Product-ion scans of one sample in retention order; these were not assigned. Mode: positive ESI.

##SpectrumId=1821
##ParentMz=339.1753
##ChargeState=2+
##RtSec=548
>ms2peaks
53.0396 = 1.9
55.0553 = 4.9
60.0454 = 3.9
69.0344 = 2.2
72.0816 = 21.5
80.0505 = 1.9
81.0342 = 4.2
84.0451 = 10.6
96.0450 = 17.6
97.0290 = 3.5
98.0605 = 7.5
109.0294 = 4.1
118.0865 = 10.8
121.7687 = 1.8
126.0552 = 14.0
138.0551 = 30.1
144.0654 = 15.3
168.0658 = 15.7
186.0763 = 35.5
204.0869 = 100.0
222.0972 = 59.6
300.3117 = 1.8
$$$$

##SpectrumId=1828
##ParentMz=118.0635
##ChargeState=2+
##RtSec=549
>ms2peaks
55.0552 = 16.4
57.0582 = 1.8
72.0816 = 100.0
$$$$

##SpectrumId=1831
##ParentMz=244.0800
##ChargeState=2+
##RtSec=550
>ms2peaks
64.4098 = 0.6
70.0660 = 1.6
72.6732 = 0.5
72.7011 = 0.6
79.1268 = 0.7
82.6839 = 0.6
83.0609 = 0.8
84.0449 = 2.3
86.3533 = 0.5
86.4860 = 0.5
99.6109 = 0.5
116.0714 = 2.0
124.0371 = 0.7
143.0318 = 1.6
148.0373 = 0.5
226.0688 = 9.8
226.1186 = 4.9
227.1029 = 4.4
244.0794 = 100.0
$$$$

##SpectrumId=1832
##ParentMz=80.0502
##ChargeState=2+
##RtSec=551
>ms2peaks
53.0395 = 1.8
80.0503 = 100.0
$$$$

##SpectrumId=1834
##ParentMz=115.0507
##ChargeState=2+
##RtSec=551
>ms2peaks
55.0188 = 26.1
56.0142 = 4.0
61.0404 = 6.9
64.4071 = 1.4
70.0296 = 28.3
72.0452 = 18.4
73.0404 = 100.0
75.3226 = 1.3
77.9317 = 2.3
78.5852 = 1.3
78.6309 = 1.8
78.6461 = 1.3
82.1331 = 1.3
82.1567 = 1.5
85.8923 = 1.6
85.9450 = 1.5
87.0558 = 5.2
89.9312 = 1.3
98.0243 = 19.1
107.8658 = 1.7
115.0506 = 70.0
127.2147 = 1.3
$$$$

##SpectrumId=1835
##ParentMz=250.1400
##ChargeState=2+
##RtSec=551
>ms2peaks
55.0552 = 13.0
57.0583 = 1.3
58.9329 = 1.2
72.0450 = 1.4
72.0817 = 66.2
72.7729 = 1.4
73.0405 = 1.5
79.2358 = 1.3
79.3095 = 1.1
79.3388 = 1.2
82.9075 = 1.3
86.5992 = 1.1
86.6165 = 1.5
90.0556 = 26.9
90.7782 = 1.0
99.7871 = 1.1
107.8735 = 1.0
115.0507 = 41.1
118.0866 = 56.3
133.0610 = 100.0
184.4693 = 1.2
232.1164 = 1.1
$$$$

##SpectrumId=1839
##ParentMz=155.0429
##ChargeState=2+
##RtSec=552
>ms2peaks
72.7287 = 1.9
75.6639 = 2.3
75.6682 = 2.4
77.8070 = 2.1
77.9383 = 2.8
78.9907 = 2.9
79.0018 = 2.1
79.0480 = 1.8
79.1582 = 1.7
82.5368 = 2.1
82.6323 = 2.4
86.3271 = 2.3
86.3561 = 1.8
86.3981 = 2.8
90.6016 = 1.8
94.7885 = 2.2
99.4644 = 2.0
109.9271 = 1.9
112.0374 = 36.9
136.4759 = 2.1
138.0166 = 13.5
155.0428 = 100.0
$$$$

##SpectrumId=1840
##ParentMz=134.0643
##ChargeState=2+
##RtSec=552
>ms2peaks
53.2479 = 2.7
56.0222 = 3.3
57.5461 = 2.5
64.4116 = 2.5
70.6922 = 2.4
72.0452 = 5.4
72.5371 = 2.5
73.0405 = 16.7
73.0483 = 19.3
74.0439 = 12.2
79.0025 = 2.5
82.1289 = 2.5
82.3180 = 2.6
85.9940 = 3.7
85.9997 = 2.7
86.3587 = 3.3
89.8848 = 2.6
90.0554 = 36.4
91.0589 = 75.2
94.3805 = 3.0
112.2286 = 2.6
116.0544 = 100.0
$$$$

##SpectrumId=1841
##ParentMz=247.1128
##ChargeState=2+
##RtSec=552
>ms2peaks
61.0293 = 1.9
73.0292 = 13.4
74.0326 = 5.0
86.0719 = 1.1
114.0666 = 87.9
115.0705 = 64.9
124.0870 = 5.3
229.1557 = 0.9
247.1117 = 100.0
$$$$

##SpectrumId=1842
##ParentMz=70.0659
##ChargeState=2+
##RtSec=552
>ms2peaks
68.0503 = 1.6
70.0660 = 100.0
$$$$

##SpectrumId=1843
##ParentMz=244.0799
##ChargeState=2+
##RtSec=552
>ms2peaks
70.0659 = 1.9
79.1866 = 0.5
83.0611 = 1.5
84.0451 = 2.2
86.3561 = 0.6
96.2180 = 0.5
107.8710 = 0.5
116.0711 = 2.1
124.0372 = 0.8
143.0319 = 0.7
153.1330 = 0.7
226.0688 = 8.3
226.1189 = 5.5
227.1033 = 4.1
244.0794 = 100.0
$$$$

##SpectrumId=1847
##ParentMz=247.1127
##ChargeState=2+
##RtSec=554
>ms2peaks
61.0293 = 1.2
73.0293 = 12.0
74.0326 = 5.7
79.1894 = 1.0
86.0719 = 1.1
86.0972 = 1.0
114.0666 = 91.7
115.0705 = 66.5
116.0425 = 2.0
124.0872 = 4.7
131.1188 = 1.1
247.1117 = 100.0
$$$$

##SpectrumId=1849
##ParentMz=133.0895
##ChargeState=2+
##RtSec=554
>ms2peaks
55.0188 = 3.5
63.9927 = 3.3
72.0453 = 24.9
73.0404 = 27.2
75.4098 = 3.8
77.9404 = 4.2
78.6588 = 3.5
78.7168 = 3.8
78.7284 = 3.6
82.3052 = 5.6
85.9815 = 4.5
86.0619 = 3.7
90.0557 = 89.9
90.1101 = 3.4
90.1888 = 3.3
94.4896 = 3.3
99.0931 = 3.8
99.1549 = 3.5
107.8785 = 5.3
115.0506 = 100.0
121.7825 = 3.5
128.3975 = 3.3
$$$$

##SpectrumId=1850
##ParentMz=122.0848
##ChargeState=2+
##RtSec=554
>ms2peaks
75.0764 = 100.0
122.0848 = 32.9
$$$$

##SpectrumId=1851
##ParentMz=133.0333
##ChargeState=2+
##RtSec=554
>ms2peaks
55.0187 = 3.0
70.0296 = 2.9
72.0452 = 21.8
73.0405 = 25.5
90.0557 = 93.0
98.0242 = 3.4
115.0507 = 100.0
116.0348 = 1.1
$$$$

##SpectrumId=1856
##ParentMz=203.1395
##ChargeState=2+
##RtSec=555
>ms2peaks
58.0660 = 3.1
70.0659 = 6.2
72.0453 = 5.3
98.0607 = 2.5
100.0763 = 100.0
115.0870 = 8.2
116.0712 = 2.0
125.1075 = 5.3
126.0916 = 9.5
143.1181 = 3.4
167.1183 = 1.7
185.1286 = 10.3
186.1125 = 6.2
203.1393 = 86.3
$$$$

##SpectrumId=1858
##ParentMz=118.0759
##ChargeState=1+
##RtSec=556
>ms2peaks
55.0552 = 15.1
70.0659 = 2.7
72.0816 = 100.0
$$$$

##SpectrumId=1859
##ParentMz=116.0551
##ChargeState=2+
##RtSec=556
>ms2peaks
70.0660 = 100.0
$$$$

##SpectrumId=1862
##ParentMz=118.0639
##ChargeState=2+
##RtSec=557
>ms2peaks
55.0552 = 14.0
57.0582 = 1.3
70.0659 = 4.4
72.0816 = 100.0
$$$$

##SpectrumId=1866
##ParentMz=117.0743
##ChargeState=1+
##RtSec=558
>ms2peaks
70.0660 = 29.0
71.0693 = 100.0
117.0746 = 34.8
$$$$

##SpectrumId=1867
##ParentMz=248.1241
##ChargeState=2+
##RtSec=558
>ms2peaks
70.0660 = 43.8
114.0667 = 1.5
116.0711 = 100.0
$$$$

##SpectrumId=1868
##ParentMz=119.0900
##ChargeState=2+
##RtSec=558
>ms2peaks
55.0551 = 6.4
56.0585 = 19.4
70.0659 = 1.1
71.0693 = 10.0
72.0816 = 27.1
73.0849 = 100.0
119.0903 = 3.6
$$$$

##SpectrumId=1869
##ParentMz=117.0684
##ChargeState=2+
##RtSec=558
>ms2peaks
70.0660 = 27.7
71.0693 = 100.0
$$$$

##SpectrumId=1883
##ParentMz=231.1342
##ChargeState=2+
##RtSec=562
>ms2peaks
70.0660 = 38.6
116.0710 = 100.0
$$$$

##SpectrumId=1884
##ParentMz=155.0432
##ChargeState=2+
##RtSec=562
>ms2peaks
54.1184 = 4.9
54.1218 = 4.1
67.4175 = 5.2
77.9347 = 5.2
78.3945 = 5.4
86.3539 = 7.4
89.8584 = 5.3
94.1371 = 4.6
96.2144 = 5.5
107.8661 = 6.6
112.0372 = 34.7
121.7699 = 5.6
121.7794 = 4.5
132.0353 = 5.1
155.0428 = 100.0
$$$$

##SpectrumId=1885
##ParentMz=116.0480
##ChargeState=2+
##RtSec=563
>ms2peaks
70.0660 = 100.0
$$$$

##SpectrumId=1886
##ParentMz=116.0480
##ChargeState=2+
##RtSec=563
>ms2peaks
70.0660 = 100.0
$$$$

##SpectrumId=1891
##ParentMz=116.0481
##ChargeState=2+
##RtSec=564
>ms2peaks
70.0660 = 100.0
$$$$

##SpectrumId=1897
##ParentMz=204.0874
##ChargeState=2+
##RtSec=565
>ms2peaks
56.0506 = 2.8
60.0453 = 5.5
69.0344 = 4.9
70.0661 = 3.2
72.0454 = 3.0
81.0342 = 4.3
84.0451 = 18.4
96.0450 = 23.5
97.0291 = 5.6
98.0607 = 12.0
100.0763 = 25.5
101.0796 = 29.5
109.0291 = 2.7
126.0553 = 42.7
127.0394 = 3.2
127.0951 = 4.8
138.0552 = 100.0
144.0658 = 39.1
168.0658 = 24.7
186.0764 = 18.9
186.1314 = 5.0
204.0871 = 10.4
$$$$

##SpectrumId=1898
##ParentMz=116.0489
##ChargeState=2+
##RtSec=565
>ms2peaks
70.0660 = 100.0
$$$$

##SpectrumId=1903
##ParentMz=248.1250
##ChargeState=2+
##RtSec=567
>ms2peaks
70.0660 = 45.4
86.4870 = 1.1
104.1075 = 2.6
116.0710 = 100.0
$$$$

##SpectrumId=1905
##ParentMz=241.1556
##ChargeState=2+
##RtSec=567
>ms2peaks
58.0660 = 14.4
70.0659 = 2.9
84.0815 = 6.6
98.0970 = 0.8
128.1074 = 0.6
196.0972 = 0.9
241.1549 = 100.0
$$$$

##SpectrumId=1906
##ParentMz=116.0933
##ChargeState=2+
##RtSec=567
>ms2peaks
70.0660 = 100.0
$$$$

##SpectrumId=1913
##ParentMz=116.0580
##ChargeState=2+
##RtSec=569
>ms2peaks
70.0660 = 100.0
$$$$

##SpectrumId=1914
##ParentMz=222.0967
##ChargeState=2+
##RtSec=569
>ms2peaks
60.0453 = 6.5
68.0503 = 2.4
69.0342 = 2.5
70.0659 = 1.9
72.0452 = 1.8
80.0501 = 1.8
81.0341 = 5.1
84.0451 = 18.5
86.2017 = 1.8
96.0451 = 23.6
96.2191 = 1.7
97.0288 = 6.7
98.0611 = 8.6
107.8708 = 2.0
126.0554 = 46.6
138.0551 = 100.0
144.0658 = 43.3
168.0658 = 37.5
186.0762 = 48.8
204.0660 = 1.8
204.0870 = 42.0
218.7480 = 1.9
$$$$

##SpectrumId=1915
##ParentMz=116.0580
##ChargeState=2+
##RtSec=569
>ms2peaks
70.0660 = 100.0
$$$$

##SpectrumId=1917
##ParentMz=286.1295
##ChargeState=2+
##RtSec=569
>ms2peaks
57.0344 = 2.6
60.0817 = 8.6
84.0815 = 1.9
85.0292 = 100.0
97.0290 = 5.2
125.0238 = 2.1
144.1027 = 2.4
227.0552 = 19.0
245.0822 = 3.1
286.1289 = 100.0
$$$$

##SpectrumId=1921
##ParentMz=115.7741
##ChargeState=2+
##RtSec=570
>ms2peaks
70.0660 = 100.0
$$$$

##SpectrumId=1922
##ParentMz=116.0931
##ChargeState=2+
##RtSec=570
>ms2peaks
70.0660 = 100.0
$$$$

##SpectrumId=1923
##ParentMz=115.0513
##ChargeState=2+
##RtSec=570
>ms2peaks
55.0188 = 21.0
58.9319 = 4.6
61.0410 = 4.8
64.4120 = 5.0
70.0298 = 26.0
70.0660 = 17.2
72.0453 = 6.7
73.0404 = 100.0
76.1350 = 5.5
76.1899 = 4.4
77.9369 = 5.1
79.3062 = 3.9
86.3578 = 5.2
90.9641 = 4.5
95.4681 = 3.8
98.0241 = 17.8
105.0820 = 4.2
107.8698 = 5.5
115.0507 = 86.6
121.7772 = 4.7
131.9660 = 4.6
$$$$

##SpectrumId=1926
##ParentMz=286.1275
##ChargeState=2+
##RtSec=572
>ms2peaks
57.0344 = 3.0
60.0817 = 8.5
84.0814 = 1.8
85.0292 = 100.0
97.0291 = 4.8
125.0240 = 1.6
144.1020 = 2.4
227.0551 = 19.3
245.0829 = 2.5
286.1288 = 94.9
300.3186 = 1.0
$$$$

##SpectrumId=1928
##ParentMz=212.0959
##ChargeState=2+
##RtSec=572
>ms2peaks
58.0660 = 5.1
59.0500 = 1.1
70.0661 = 0.6
72.0816 = 4.0
88.0766 = 1.1
90.0919 = 3.8
123.0113 = 3.4
167.0875 = 0.6
212.0954 = 100.0
$$$$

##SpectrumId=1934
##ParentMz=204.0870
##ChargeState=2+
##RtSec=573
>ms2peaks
60.0453 = 5.9
68.0502 = 2.7
69.0344 = 3.6
70.0661 = 3.2
72.0451 = 3.0
80.0503 = 3.2
81.0344 = 3.7
84.0451 = 17.8
96.0451 = 22.2
97.0290 = 5.2
98.0606 = 11.0
100.0764 = 6.9
101.0796 = 7.9
108.0449 = 2.5
109.0287 = 4.2
126.0553 = 43.8
127.0394 = 3.3
138.0552 = 100.0
144.0658 = 40.4
168.0657 = 25.5
186.0763 = 20.4
204.0871 = 11.8
$$$$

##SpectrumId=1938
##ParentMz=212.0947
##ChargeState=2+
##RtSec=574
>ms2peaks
58.0661 = 4.9
59.0500 = 0.9
72.0816 = 4.0
88.0764 = 1.1
90.0920 = 3.0
123.0111 = 3.0
212.0953 = 100.0
$$$$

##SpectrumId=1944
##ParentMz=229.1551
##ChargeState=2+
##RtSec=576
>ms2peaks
58.0660 = 2.7
59.0740 = 0.7
60.0817 = 1.9
68.0503 = 0.8
70.0660 = 21.8
96.0814 = 2.5
114.0557 = 0.8
114.0916 = 0.9
142.0864 = 6.7
229.1549 = 100.0
$$$$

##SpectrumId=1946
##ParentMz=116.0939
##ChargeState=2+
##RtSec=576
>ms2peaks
70.0660 = 100.0
$$$$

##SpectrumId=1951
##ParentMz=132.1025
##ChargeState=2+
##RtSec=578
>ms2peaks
54.1239 = 1.9
69.0709 = 3.9
73.0860 = 2.3
73.1215 = 1.9
76.2143 = 2.5
76.2430 = 2.5
76.3100 = 2.2
77.7546 = 1.9
77.9383 = 2.2
79.5886 = 2.7
79.5941 = 2.0
79.6212 = 2.4
79.6423 = 2.0
79.6484 = 2.3
79.6841 = 2.1
83.1664 = 2.5
83.2295 = 2.1
86.0971 = 100.0
86.9908 = 2.0
87.0725 = 2.2
132.1027 = 3.6
154.4728 = 1.9
$$$$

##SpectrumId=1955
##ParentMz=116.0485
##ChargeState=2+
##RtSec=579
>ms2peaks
70.0660 = 100.0
$$$$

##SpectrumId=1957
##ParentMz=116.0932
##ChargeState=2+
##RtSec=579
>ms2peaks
70.0660 = 100.0
$$$$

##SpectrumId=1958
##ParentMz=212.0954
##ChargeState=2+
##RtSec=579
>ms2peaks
58.0660 = 5.4
59.0501 = 0.9
72.0816 = 4.3
88.0763 = 1.4
90.0920 = 2.8
123.0113 = 3.3
168.0684 = 1.3
212.0953 = 100.0
$$$$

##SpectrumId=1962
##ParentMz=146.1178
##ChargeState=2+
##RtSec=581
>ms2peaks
55.0551 = 2.2
60.0817 = 29.0
72.0816 = 5.0
82.0659 = 35.4
86.3522 = 0.8
87.0448 = 49.3
100.0763 = 64.8
121.7742 = 0.7
128.0709 = 2.4
146.1177 = 100.0
$$$$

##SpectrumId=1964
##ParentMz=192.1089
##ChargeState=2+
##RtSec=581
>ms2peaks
77.9350 = 1.3
79.1504 = 1.2
98.0783 = 48.9
101.0699 = 21.0
107.8728 = 1.3
111.0651 = 1.7
114.0553 = 1.5
114.0729 = 2.0
127.0762 = 21.7
130.0677 = 27.6
131.4066 = 1.5
132.0661 = 1.3
145.0997 = 100.0
146.0809 = 4.4
153.2697 = 1.5
156.0751 = 15.0
157.0494 = 3.4
157.0846 = 1.4
174.0853 = 73.4
175.0960 = 1.5
181.0912 = 1.5
192.1080 = 15.5
$$$$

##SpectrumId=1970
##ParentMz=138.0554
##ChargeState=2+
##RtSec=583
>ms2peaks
68.0503 = 6.1
69.0344 = 22.1
72.7025 = 1.4
72.7729 = 1.2
75.8486 = 1.2
77.9413 = 1.2
79.2382 = 1.2
82.0659 = 7.8
82.7189 = 1.3
82.7893 = 1.2
86.5201 = 1.4
86.5595 = 1.6
86.5951 = 1.2
86.6958 = 1.3
90.5890 = 1.3
90.6309 = 1.3
94.9973 = 1.3
96.0450 = 84.4
97.0290 = 7.0
110.0605 = 3.9
132.7759 = 1.3
138.0551 = 100.0
$$$$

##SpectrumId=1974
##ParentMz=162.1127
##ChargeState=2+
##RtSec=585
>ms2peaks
57.0345 = 2.0
58.0663 = 1.3
60.0817 = 10.8
84.0452 = 0.5
85.0292 = 6.9
99.0446 = 0.6
102.0919 = 6.2
103.0395 = 12.5
116.0711 = 1.1
126.0552 = 0.6
144.0659 = 1.6
162.1127 = 100.0
$$$$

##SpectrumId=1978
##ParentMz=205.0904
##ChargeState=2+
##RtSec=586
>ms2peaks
60.0453 = 2.2
81.0340 = 2.3
82.0377 = 2.3
84.0452 = 8.0
85.0484 = 6.0
96.0450 = 7.1
97.0483 = 12.7
98.0607 = 2.4
99.0638 = 6.3
110.0321 = 3.8
126.0552 = 9.6
127.0588 = 25.8
138.0552 = 17.1
139.0588 = 100.0
141.0744 = 12.0
144.0662 = 9.1
145.0692 = 26.3
159.0841 = 4.9
169.0692 = 29.1
187.0800 = 25.5
188.0706 = 8.3
205.0908 = 13.0
$$$$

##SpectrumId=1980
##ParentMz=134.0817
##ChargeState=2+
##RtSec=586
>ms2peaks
51.1389 = 1.3
58.9292 = 1.9
63.3296 = 1.4
69.4266 = 1.2
69.7737 = 1.2
70.0660 = 27.5
71.0245 = 1.5
72.7351 = 1.4
74.0247 = 5.5
78.5607 = 1.3
78.9962 = 1.6
79.2034 = 1.9
88.0764 = 100.0
94.5740 = 1.3
98.0976 = 5.5
99.8963 = 1.6
107.8635 = 2.1
116.0712 = 12.8
121.7675 = 1.6
131.4205 = 2.0
134.0814 = 15.0
153.2891 = 2.4
$$$$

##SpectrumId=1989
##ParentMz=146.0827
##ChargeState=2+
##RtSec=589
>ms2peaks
58.0662 = 1.9
60.0817 = 52.1
87.0448 = 100.0
$$$$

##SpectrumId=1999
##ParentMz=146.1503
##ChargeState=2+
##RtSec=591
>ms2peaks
60.0817 = 54.2
87.0448 = 100.0
$$$$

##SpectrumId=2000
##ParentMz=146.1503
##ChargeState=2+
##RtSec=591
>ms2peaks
58.0663 = 1.1
60.0817 = 51.9
87.0448 = 100.0
$$$$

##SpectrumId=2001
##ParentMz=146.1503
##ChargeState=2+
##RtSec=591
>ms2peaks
58.0663 = 1.7
60.0817 = 57.1
87.0448 = 100.0
$$$$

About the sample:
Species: Homo sapiens
Mass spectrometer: Thermo Q Exactive HF hybrid Orbitrap
Material: feces
Time: infancy
Clinical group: not peanut allergic (tolerant)
Sample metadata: allergic infant: Tolerant infant; chromatography: HILIC; SeQuant ZIC-pHILIC (150 x 2.1 mm,5um)
Project: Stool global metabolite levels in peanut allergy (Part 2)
